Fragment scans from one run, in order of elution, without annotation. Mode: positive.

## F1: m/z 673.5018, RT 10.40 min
{"data": [[184.0724, 0.045], [335.2191, 0.099], [336.2214, 0.022], [337.2354, 0.021], [339.2896, 0.026], [340.2920, 0.010], [391.2458, 0.037], [392.2524, 0.011], [393.2520, 0.010], [531.3657, 0.011], [543.3663, 0.089], [544.3661, 0.027], [559.3960, 0.013], [573.4103, 0.010], [653.4741, 0.011], [670.4744, 0.035], [671.4861, 0.044], [673.5007, 1.000]]}

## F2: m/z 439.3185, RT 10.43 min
{"data": [[173.0198, 1.000], [174.0241, 0.112], [191.0324, 0.050], [439.3179, 0.208]]}

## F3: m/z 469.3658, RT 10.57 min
{"data": [[466.5364, 1.000], [467.5386, 0.413], [469.3669, 0.319]]}

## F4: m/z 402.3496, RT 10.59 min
{"data": [[108.0560, 0.029], [109.0638, 0.027], [121.0639, 0.048], [136.0507, 0.363], [137.0588, 1.000], [138.0660, 0.444], [139.0702, 0.036], [149.0587, 0.050], [149.0948, 0.028], [150.0663, 0.159], [151.0731, 0.042], [163.0751, 0.124], [177.0903, 0.772], [178.0946, 0.095], [191.1061, 0.072], [192.1117, 0.034], [206.1313, 0.023], [402.3499, 0.649]]}

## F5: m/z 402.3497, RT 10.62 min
{"data": [[108.0566, 0.033], [109.0639, 0.029], [121.0646, 0.040], [136.0512, 0.299], [137.0589, 1.000], [138.0659, 0.373], [139.0698, 0.031], [149.0591, 0.042], [149.0950, 0.039], [150.0668, 0.125], [151.0734, 0.035], [163.0752, 0.108], [177.0905, 0.668], [178.0944, 0.087], [191.1067, 0.064], [192.1126, 0.022], [402.3497, 0.413]]}

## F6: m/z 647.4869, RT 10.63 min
{"data": [[138.0278, 0.039], [198.0500, 0.057], [211.0590, 0.059], [277.2152, 0.069], [313.2784, 0.047], [335.2204, 0.047], [394.2700, 0.044], [407.2772, 0.101], [507.3651, 0.087], [508.3735, 0.039], [518.3986, 0.049], [559.3987, 1.000], [560.4005, 0.313], [561.4040, 0.062], [613.4792, 0.048], [629.4761, 0.187], [630.4797, 0.103], [647.4830, 0.322]]}

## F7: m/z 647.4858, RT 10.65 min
{"data": [[219.1745, 0.123], [247.1348, 0.045], [277.2136, 0.048], [303.1530, 0.056], [313.2729, 0.073], [317.2126, 0.046], [335.2193, 0.094], [339.2888, 0.098], [407.2782, 0.080], [507.3671, 0.068], [518.3913, 0.058], [559.3962, 1.000], [560.4008, 0.391], [561.4056, 0.079], [613.4814, 0.090], [629.4741, 0.159], [630.4804, 0.067], [647.4862, 0.221]]}

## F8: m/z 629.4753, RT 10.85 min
{"data": [[99.0798, 0.009], [107.0867, 0.008], [135.1167, 0.011], [161.1303, 0.011], [179.1419, 0.040], [259.2048, 0.009], [277.2171, 0.065], [278.2203, 0.008], [313.2722, 0.026], [314.2803, 0.009], [317.2090, 0.193], [318.2129, 0.045], [339.2920, 0.042], [351.2531, 0.036], [373.2354, 0.084], [374.2364, 0.024], [615.4991, 0.044], [629.4752, 1.000]]}

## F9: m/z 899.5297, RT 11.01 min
{"data": [[519.2434, 0.060], [520.2490, 0.195], [521.2540, 0.080], [533.2559, 0.219], [548.2771, 0.103], [592.2689, 0.252], [593.2766, 1.000], [594.2802, 0.316], [595.2842, 0.094], [660.3361, 0.088], [812.4733, 0.066], [865.5209, 0.111], [867.5092, 0.281], [868.5074, 0.141], [881.5257, 0.095], [882.5327, 0.103], [897.5153, 0.182], [899.5304, 0.791]]}

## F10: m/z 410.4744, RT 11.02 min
{"data": [[71.0849, 0.017], [156.1364, 0.055], [408.4216, 0.207], [410.4724, 1.000]]}

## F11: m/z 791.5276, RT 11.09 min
{"data": [[184.0734, 0.811], [337.2708, 0.071], [338.2787, 0.034], [339.2906, 0.146], [340.2888, 0.039], [473.1571, 0.037], [511.2895, 0.098], [513.3031, 0.029], [535.2827, 0.148], [601.5190, 0.122], [602.5207, 0.041], [788.5762, 0.044], [789.6165, 0.033], [791.5316, 1.000]]}

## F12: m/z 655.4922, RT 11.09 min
{"data": [[315.1938, 0.230], [319.2214, 0.100], [337.2742, 0.246], [338.2785, 0.051], [339.2901, 0.374], [340.2965, 0.100], [371.2209, 0.164], [372.2166, 0.053], [377.2668, 0.068], [495.2663, 0.066], [551.3406, 0.076], [601.5211, 0.260], [602.5269, 0.115], [607.3890, 0.061], [608.3942, 0.059], [617.5086, 0.076], [619.5295, 0.068], [655.4931, 1.000]]}

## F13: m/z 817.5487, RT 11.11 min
{"data": [[124.9981, 0.022], [184.0725, 1.000], [185.0745, 0.064], [535.2820, 0.074], [537.3021, 0.047], [641.5159, 0.031], [784.5829, 0.036], [800.5761, 0.030], [815.5813, 0.062], [817.5435, 0.771]]}

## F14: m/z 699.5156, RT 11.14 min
{"data": [[265.2533, 0.020], [319.2231, 0.062], [320.2274, 0.026], [339.2867, 0.016], [378.2710, 0.014], [381.3012, 0.053], [382.2958, 0.015], [403.2845, 0.015], [417.2610, 0.057], [418.2596, 0.022], [599.5004, 0.021], [600.4974, 0.014], [639.5005, 0.094], [640.4958, 0.036], [697.5045, 0.038], [699.5175, 1.000]]}

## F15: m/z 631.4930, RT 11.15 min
{"data": [[251.2369, 0.041], [313.2846, 0.033], [319.2255, 0.125], [320.2243, 0.040], [335.2644, 0.045], [339.2919, 0.043], [375.2508, 0.034], [628.7668, 0.107], [629.0944, 0.083], [629.4238, 0.066], [629.5584, 0.149], [631.4929, 1.000]]}

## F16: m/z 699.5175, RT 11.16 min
{"data": [[319.2239, 0.097], [381.2872, 0.052], [417.2578, 0.081], [639.5002, 0.061], [697.5027, 0.168], [699.5177, 1.000]]}

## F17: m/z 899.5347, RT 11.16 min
{"data": [[519.2350, 0.115], [520.2457, 0.686], [521.2427, 0.178], [533.2523, 0.156], [548.2803, 0.338], [549.2792, 0.146], [591.2627, 0.103], [592.2675, 0.334], [593.2766, 1.000], [594.2819, 0.434], [609.2670, 0.099], [627.2924, 0.148], [674.3496, 0.114], [867.5056, 0.162], [868.5107, 0.092], [882.5254, 0.098], [897.5220, 0.144], [899.5314, 0.934]]}

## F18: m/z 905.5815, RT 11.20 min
{"data": [[567.2622, 0.150], [568.2657, 0.053], [569.2671, 0.015], [601.5222, 0.011], [626.2750, 0.158], [627.2800, 0.464], [628.2847, 0.177], [629.2427, 0.013], [629.2900, 0.042], [905.5803, 1.000]]}

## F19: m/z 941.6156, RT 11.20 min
{"data": [[277.2118, 0.020], [313.2748, 0.031], [339.2872, 0.032], [340.2973, 0.020], [659.3593, 0.017], [685.3775, 0.017], [686.3710, 0.017], [939.6452, 0.025], [941.6214, 1.000]]}

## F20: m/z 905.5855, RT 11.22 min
{"data": [[492.2519, 0.083], [520.2490, 0.152], [521.2532, 0.118], [533.2531, 0.074], [548.2799, 0.124], [567.2617, 0.179], [568.2603, 0.067], [593.2736, 0.244], [594.2808, 0.088], [626.2684, 0.196], [627.2816, 0.410], [628.2872, 0.135], [815.5192, 0.105], [870.5218, 0.085], [901.5429, 0.152], [902.5550, 0.418], [903.5487, 0.260], [905.5750, 1.000]]}

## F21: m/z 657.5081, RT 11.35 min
{"data": [[317.2095, 0.136], [318.2179, 0.028], [322.2462, 0.008], [339.2875, 0.014], [341.3102, 0.017], [373.2394, 0.039], [374.2403, 0.015], [619.5107, 0.008], [657.5085, 1.000]]}

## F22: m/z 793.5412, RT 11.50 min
{"data": [[184.0735, 0.408], [339.2912, 0.640], [340.2870, 0.089], [511.2837, 0.082], [537.2969, 0.092], [599.4952, 0.053], [603.5353, 0.171], [604.5359, 0.059], [617.5228, 0.061], [737.4645, 0.054], [789.5617, 0.053], [790.5563, 0.109], [791.5646, 0.112], [793.5426, 1.000]]}

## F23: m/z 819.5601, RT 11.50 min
{"data": [[184.0730, 0.190], [185.0770, 0.015], [339.2880, 0.011], [340.2957, 0.022], [361.2764, 0.010], [493.3076, 0.010], [509.3042, 0.014], [537.3035, 0.159], [538.3091, 0.049], [639.5027, 0.016], [640.5027, 0.010], [643.5325, 0.029], [644.5250, 0.016], [763.4817, 0.012], [784.5833, 0.011], [816.5510, 0.010], [817.5823, 0.026], [819.5604, 1.000]]}

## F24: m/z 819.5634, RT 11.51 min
{"data": [[184.0730, 0.261], [185.0767, 0.012], [339.2914, 0.025], [340.2812, 0.011], [493.3247, 0.017], [509.3060, 0.013], [537.3043, 0.154], [538.3082, 0.048], [539.3162, 0.020], [639.4931, 0.015], [643.5270, 0.029], [644.5212, 0.011], [816.5749, 0.013], [817.5728, 0.018], [819.5607, 1.000]]}

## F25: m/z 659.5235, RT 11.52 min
{"data": [[657.5117, 0.050], [659.5225, 1.000]]}

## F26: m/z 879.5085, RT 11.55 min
{"data": [[283.0228, 0.066], [286.9910, 0.088], [547.1121, 0.041], [547.2375, 0.674], [548.2407, 0.204], [549.2448, 0.062], [575.4932, 0.039], [579.2534, 0.076], [606.2480, 0.250], [607.2565, 1.000], [608.2622, 0.465], [609.2590, 0.110], [851.5054, 0.058], [875.5571, 0.038], [876.5690, 0.063], [877.6094, 0.044], [879.5008, 0.566]]}

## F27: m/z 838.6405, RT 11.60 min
{"data": [[575.5058, 0.091], [576.5051, 0.053], [838.6391, 1.000]]}

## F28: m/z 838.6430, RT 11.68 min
{"data": [[184.0755, 0.018], [575.5054, 0.085], [576.5085, 0.042], [599.5023, 0.029], [835.6165, 0.025], [836.5627, 0.019], [838.6391, 1.000]]}

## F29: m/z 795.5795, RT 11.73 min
{"data": [[184.0729, 1.000], [197.0724, 0.064], [265.2540, 0.048], [339.2876, 0.351], [515.3398, 0.086], [603.5309, 0.134], [793.4470, 0.042], [793.4905, 0.072], [795.5745, 0.686]]}

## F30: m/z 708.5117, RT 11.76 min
{"data": [[439.2063, 0.094], [440.2095, 0.028], [495.2664, 0.579], [496.2686, 0.181], [497.2963, 0.024], [551.3298, 0.918], [552.3328, 0.318], [553.3347, 0.047], [573.4829, 0.044], [607.3912, 1.000], [608.3959, 0.401], [609.3954, 0.110], [663.4547, 0.941], [664.4600, 0.453], [665.4622, 0.097], [708.5107, 0.041]]}

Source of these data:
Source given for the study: food metagenome
MS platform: maXis
Preparation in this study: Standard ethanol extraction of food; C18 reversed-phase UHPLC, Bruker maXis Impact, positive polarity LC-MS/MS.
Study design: Untargeted LC-MS/MS metabolomics of a plate of diverse complex food samples from the Global FoodOmics project. Each run is a different food item extracted with ethanol; no treatment comparison is designed.
Method: C18 RP-UHPLC, positive polarity, maXis Impact
Extract: ethanol
Material: food
Project: GFOP - Food - Plate9 complex
